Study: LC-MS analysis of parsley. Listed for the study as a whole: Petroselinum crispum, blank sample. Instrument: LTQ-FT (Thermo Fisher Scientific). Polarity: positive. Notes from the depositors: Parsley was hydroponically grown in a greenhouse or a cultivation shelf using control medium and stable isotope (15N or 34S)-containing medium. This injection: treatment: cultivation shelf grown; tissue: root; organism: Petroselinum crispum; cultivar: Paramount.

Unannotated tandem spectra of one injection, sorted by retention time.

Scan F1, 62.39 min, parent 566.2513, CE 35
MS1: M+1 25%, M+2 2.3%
Mass	Rel. Int.
178.988	7
215.030	5
233.151	5
273.158	13
274.097	10
275.123	13
316.279	11
317.250	5
401.295	24
402.363	9
404.272	20
405.300	6
419.291	26
420.265	8
437.050	5
473.299	16
474.438	5
548.308	100
549.316	33

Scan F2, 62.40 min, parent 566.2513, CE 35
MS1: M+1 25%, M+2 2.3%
Mass	Rel. Int.
179.122	7
233.098	4
274.190	10
275.233	9
276.275	9
316.255	5
317.248	8
318.317	4
401.284	5
402.313	21
403.327	9
404.307	5
405.367	17
406.431	5
419.257	6
420.326	26
421.370	9
438.203	5
474.346	13
475.346	6
549.330	100
550.376	39

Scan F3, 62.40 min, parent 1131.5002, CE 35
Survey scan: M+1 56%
Mass	Rel. Int.
503.600	14
590.784	100
824.698	26
903.390	23
1002.654	12
1069.718	15
1113.424	36
1115.462	13

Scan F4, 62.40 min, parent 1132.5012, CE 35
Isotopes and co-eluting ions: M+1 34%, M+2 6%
Mass	Rel. Int.
401.270	7
473.505	4
548.483	5
550.166	13
566.195	100
825.865	6
1002.406	9
1003.313	9
1088.139	6
1113.591	6

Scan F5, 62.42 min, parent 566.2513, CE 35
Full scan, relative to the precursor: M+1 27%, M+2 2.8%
Mass	Rel. Int.
179.065	6
233.149	4
273.157	9
274.202	6
275.249	11
316.261	10
401.242	23
404.221	19
419.324	24
473.303	16
548.312	100

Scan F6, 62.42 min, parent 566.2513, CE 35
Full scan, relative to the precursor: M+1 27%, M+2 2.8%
Mass	Rel. Int.
179.079	8
215.157	4
233.160	7
241.217	5
273.154	10
274.185	11
275.266	9
316.270	13
317.314	7
401.270	22
402.334	11
404.323	18
405.296	6
419.313	31
420.338	9
473.300	12
474.426	9
504.411	4
548.365	100
549.459	41

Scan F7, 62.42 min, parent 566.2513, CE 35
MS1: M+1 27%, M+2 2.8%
Mass	Rel. Int.
178.977	6
241.235	4
273.146	5
274.085	12
275.139	8
276.199	8
318.342	4
401.321	6
402.234	21
403.319	12
404.483	8
405.318	12
406.289	9
419.344	7
420.272	25
421.265	8
474.386	13
475.302	6
531.358	4
549.333	100
550.377	45

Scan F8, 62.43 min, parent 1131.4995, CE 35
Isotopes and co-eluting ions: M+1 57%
Mass	Rel. Int.
439.392	49
637.085	46
951.533	34
962.787	100
1002.494	34
1112.316	17

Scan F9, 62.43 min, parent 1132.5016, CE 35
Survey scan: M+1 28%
Mass	Rel. Int.
404.456	5
437.029	5
473.511	7
548.418	15
566.176	100
566.799	6
725.369	5
986.034	7
1003.979	6
1113.731	10
1115.030	7

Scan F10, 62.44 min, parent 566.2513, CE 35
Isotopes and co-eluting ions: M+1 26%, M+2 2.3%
Mass	Rel. Int.
161.982	4
179.070	9
233.097	6
273.120	13
274.183	9
275.160	10
316.324	11
401.235	26
404.312	18
419.278	26
473.422	15
504.466	5
548.344	100

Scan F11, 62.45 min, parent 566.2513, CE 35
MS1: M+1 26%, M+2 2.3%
Mass	Rel. Int.
179.042	10
273.172	9
274.152	11
275.213	12
316.265	12
401.240	24
402.245	8
404.261	20
405.492	6
419.275	29
420.301	9
437.216	5
473.384	13
474.420	6
520.367	4
548.329	100
549.394	33

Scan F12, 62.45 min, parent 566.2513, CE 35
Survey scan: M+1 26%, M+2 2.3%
Mass	Rel. Int.
178.941	7
273.197	5
274.169	10
275.142	11
276.268	6
317.247	7
318.361	5
401.226	7
402.273	20
403.319	8
405.320	14
406.387	6
419.282	7
420.271	24
421.377	9
438.188	6
474.362	13
475.385	7
549.317	100
550.299	42

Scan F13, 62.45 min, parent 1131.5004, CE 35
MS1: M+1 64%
Mass	Rel. Int.
496.354	10
673.243	21
748.519	10
806.427	34
897.934	6
951.864	14
1113.382	100

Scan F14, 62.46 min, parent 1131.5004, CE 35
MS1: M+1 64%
Mass	Rel. Int.
365.303	6
402.332	4
548.274	20
566.380	100
584.125	5
736.580	10
859.680	6
955.608	5
1002.694	29
1055.165	15
1082.907	36
1087.456	11
1113.625	27
1114.698	14
1115.792	10

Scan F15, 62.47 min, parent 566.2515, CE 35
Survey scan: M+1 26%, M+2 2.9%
Mass	Rel. Int.
179.018	8
233.135	5
273.130	10
274.143	7
275.247	11
316.239	11
401.276	28
404.356	21
419.257	28
473.303	17
491.388	4
520.346	4
530.419	4
548.318	100

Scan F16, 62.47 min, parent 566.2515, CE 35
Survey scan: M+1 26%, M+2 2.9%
Mass	Rel. Int.
178.990	11
215.119	4
233.212	5
241.149	4
273.147	8
274.169	10
275.194	13
316.237	11
401.290	28
402.366	8
404.245	21
405.376	6
419.245	28
420.395	8
437.067	6
473.345	15
474.438	7
491.517	5
504.441	6
530.270	4
548.287	100
549.342	43

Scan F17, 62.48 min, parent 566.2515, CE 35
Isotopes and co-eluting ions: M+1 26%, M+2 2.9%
Mass	Rel. Int.
179.069	6
233.066	4
273.149	6
274.190	12
275.120	9
276.203	7
316.323	4
317.244	8
318.235	4
401.407	6
402.303	20
403.302	8
404.290	5
405.314	14
406.393	6
419.325	6
420.316	23
421.343	10
438.187	4
474.401	14
475.437	5
505.293	5
549.374	100
550.393	44

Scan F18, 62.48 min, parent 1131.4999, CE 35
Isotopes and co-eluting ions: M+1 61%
Mass	Rel. Int.
470.344	56
798.665	10
819.175	33
856.960	100
950.509	35
984.560	43
1002.583	47
1112.209	29
1113.373	36

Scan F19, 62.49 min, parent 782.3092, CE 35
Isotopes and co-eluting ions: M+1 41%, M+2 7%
Mass	Rel. Int.
274.246	11
277.244	6
377.154	28
488.227	17
506.237	19
525.415	15
578.359	6
635.412	7
653.345	100
707.415	5
764.430	16

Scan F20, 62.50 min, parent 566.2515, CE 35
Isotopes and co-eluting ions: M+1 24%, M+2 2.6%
Mass	Rel. Int.
179.076	7
233.135	6
241.156	5
273.164	10
274.153	6
275.174	10
316.326	11
386.340	4
401.285	29
404.376	19
419.266	30
437.044	5
473.301	16
491.357	4
530.441	5
548.330	100

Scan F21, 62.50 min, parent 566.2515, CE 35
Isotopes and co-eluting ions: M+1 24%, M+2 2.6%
Mass	Rel. Int.
179.095	8
233.148	6
273.128	10
274.144	11
275.173	10
316.234	10
317.174	4
401.268	26
402.271	7
404.293	21
419.230	28
420.398	7
437.099	5
473.333	19
548.332	100
549.395	27

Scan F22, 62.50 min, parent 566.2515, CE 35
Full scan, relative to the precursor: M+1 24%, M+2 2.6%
Mass	Rel. Int.
179.106	7
233.192	5
273.208	6
274.181	14
275.146	13
276.168	7
277.245	5
316.366	6
317.293	8
318.310	8
401.320	10
402.315	16
403.297	16
404.265	7
405.320	19
406.248	12
419.240	8
420.282	25
421.296	20
438.345	6
474.359	15
475.412	14
549.281	100
550.310	72

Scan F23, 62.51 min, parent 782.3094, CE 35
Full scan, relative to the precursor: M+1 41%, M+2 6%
Mass	Rel. Int.
274.168	8
277.239	6
377.250	23
488.355	16
506.281	16
525.421	14
578.329	5
635.386	7
653.429	100
707.407	5
764.388	15

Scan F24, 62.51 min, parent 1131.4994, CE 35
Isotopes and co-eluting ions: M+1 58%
Mass	Rel. Int.
634.589	41
641.769	26
797.548	42
873.279	26
1074.971	16
1084.945	28
1087.964	100
1097.255	76
1112.671	21

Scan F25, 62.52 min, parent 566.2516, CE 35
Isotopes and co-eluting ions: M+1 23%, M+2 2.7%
Mass	Rel. Int.
179.079	9
233.148	6
241.132	5
273.156	9
274.166	6
275.283	11
316.246	12
401.259	25
404.282	22
419.262	29
473.379	18
491.289	4
504.372	6
520.354	5
530.365	5
548.327	100

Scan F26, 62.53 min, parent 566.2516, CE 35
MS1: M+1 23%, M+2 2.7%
Mass	Rel. Int.
179.001	10
215.006	6
233.053	7
241.185	4
273.112	10
274.159	9
275.211	11
316.262	9
401.315	29
402.304	8
404.256	21
405.392	4
419.274	27
420.459	8
437.176	6
473.327	17
474.440	4
504.397	4
520.314	4
548.335	100
549.424	34

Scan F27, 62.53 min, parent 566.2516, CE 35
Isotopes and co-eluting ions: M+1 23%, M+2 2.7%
Mass	Rel. Int.
179.076	8
181.053	5
274.239	16
275.169	12
276.197	10
277.181	6
317.248	10
318.272	9
401.277	6
402.275	18
403.347	16
404.331	6
405.308	20
406.376	15
419.358	5
420.363	21
421.309	21
439.267	5
474.381	11
475.404	12
493.207	4
506.520	4
549.328	94
550.315	100

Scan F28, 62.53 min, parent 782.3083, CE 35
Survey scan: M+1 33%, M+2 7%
Mass	Rel. Int.
274.178	6
277.250	5
377.219	27
488.256	19
506.248	17
525.378	16
578.328	4
635.357	7
653.369	100
707.356	4
764.396	16

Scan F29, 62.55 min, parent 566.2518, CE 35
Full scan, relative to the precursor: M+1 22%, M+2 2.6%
Mass	Rel. Int.
179.137	8
215.141	4
233.083	7
273.175	10
274.065	7
275.242	10
316.217	11
401.276	26
404.217	20
419.224	29
473.390	17
504.421	5
520.379	4
548.373	100

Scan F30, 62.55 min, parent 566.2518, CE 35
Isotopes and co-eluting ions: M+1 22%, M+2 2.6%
Mass	Rel. Int.
179.063	10
233.139	4
241.277	5
273.162	11
274.135	12
275.191	10
316.231	11
401.306	24
402.264	7
404.287	22
405.404	5
419.261	25
420.391	7
437.162	6
473.341	12
548.325	100
549.315	27

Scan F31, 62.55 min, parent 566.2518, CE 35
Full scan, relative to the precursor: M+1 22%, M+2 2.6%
Mass	Rel. Int.
179.028	5
181.123	4
241.198	4
274.146	11
275.164	12
276.208	8
277.280	10
317.236	6
318.241	8
401.364	6
402.319	16
403.328	25
404.281	6
405.300	11
406.405	12
419.494	5
420.414	15
421.360	22
437.936	5
439.167	4
473.877	5
474.486	7
475.345	13
506.444	5
549.427	60
550.392	100

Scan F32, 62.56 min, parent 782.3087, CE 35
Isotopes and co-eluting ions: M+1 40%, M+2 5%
Mass	Rel. Int.
274.129	6
277.250	7
377.293	26
488.233	18
506.285	20
525.421	15
578.411	5
635.359	8
653.467	100
707.368	5
764.401	14

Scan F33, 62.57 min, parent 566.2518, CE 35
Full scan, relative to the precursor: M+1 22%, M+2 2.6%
Mass	Rel. Int.
179.036	7
233.126	5
273.108	13
274.150	6
275.198	11
316.236	13
401.267	25
404.382	19
419.275	29
437.111	4
473.369	18
491.330	4
504.410	4
520.417	5
530.410	6
548.309	100

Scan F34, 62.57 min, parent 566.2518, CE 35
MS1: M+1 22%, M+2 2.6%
Mass	Rel. Int.
178.974	8
233.122	5
273.155	10
274.142	9
275.211	10
316.301	10
317.245	4
401.285	22
402.332	9
404.191	20
405.388	4
419.289	27
420.371	6
437.226	5
473.313	14
548.328	100
549.400	32

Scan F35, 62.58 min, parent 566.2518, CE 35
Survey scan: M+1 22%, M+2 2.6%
Mass	Rel. Int.
179.016	8
233.094	5
273.183	5
274.155	14
275.166	16
276.184	8
277.231	6
316.203	4
317.246	7
318.219	9
401.409	6
402.297	18
403.330	15
404.408	5
405.361	11
406.231	12
419.230	7
420.293	23
421.340	19
438.073	5
474.325	11
475.314	14
492.283	4
549.332	100
550.322	77

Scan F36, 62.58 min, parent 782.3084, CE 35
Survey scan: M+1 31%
Mass	Rel. Int.
274.130	6
277.199	5
377.181	23
488.348	16
506.269	16
525.361	13
578.330	6
635.365	8
653.461	100
764.409	15

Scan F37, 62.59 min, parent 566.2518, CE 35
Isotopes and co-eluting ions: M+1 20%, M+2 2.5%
Mass	Rel. Int.
179.035	9
233.028	5
241.239	5
273.201	10
274.163	6
275.287	9
316.215	11
401.261	22
404.287	21
419.290	29
473.350	19
491.351	5
520.396	5
548.309	100

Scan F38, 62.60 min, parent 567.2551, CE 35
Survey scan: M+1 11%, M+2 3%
Mass	Rel. Int.
179.066	8
215.039	5
233.079	5
273.184	9
274.145	10
275.193	11
316.214	10
401.279	24
402.259	6
404.236	19
419.242	29
420.351	5
437.021	5
473.316	14
548.356	100
549.322	21

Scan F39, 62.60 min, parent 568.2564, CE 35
Mass	Rel. Int.
161.974	4
179.041	8
233.166	9
234.115	5
241.147	4
273.122	5
274.121	16
275.202	12
276.230	11
277.267	5
316.344	8
317.277	8
318.311	7
401.286	9
402.249	24
403.274	21
404.259	9
405.291	19
406.327	12
419.346	9
420.320	27
421.379	20
437.664	5
474.340	14
475.386	9
531.318	6
548.703	9
549.344	100
550.309	82

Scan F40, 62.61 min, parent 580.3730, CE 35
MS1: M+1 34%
Mass	Rel. Int.
426.367	100
562.469	5
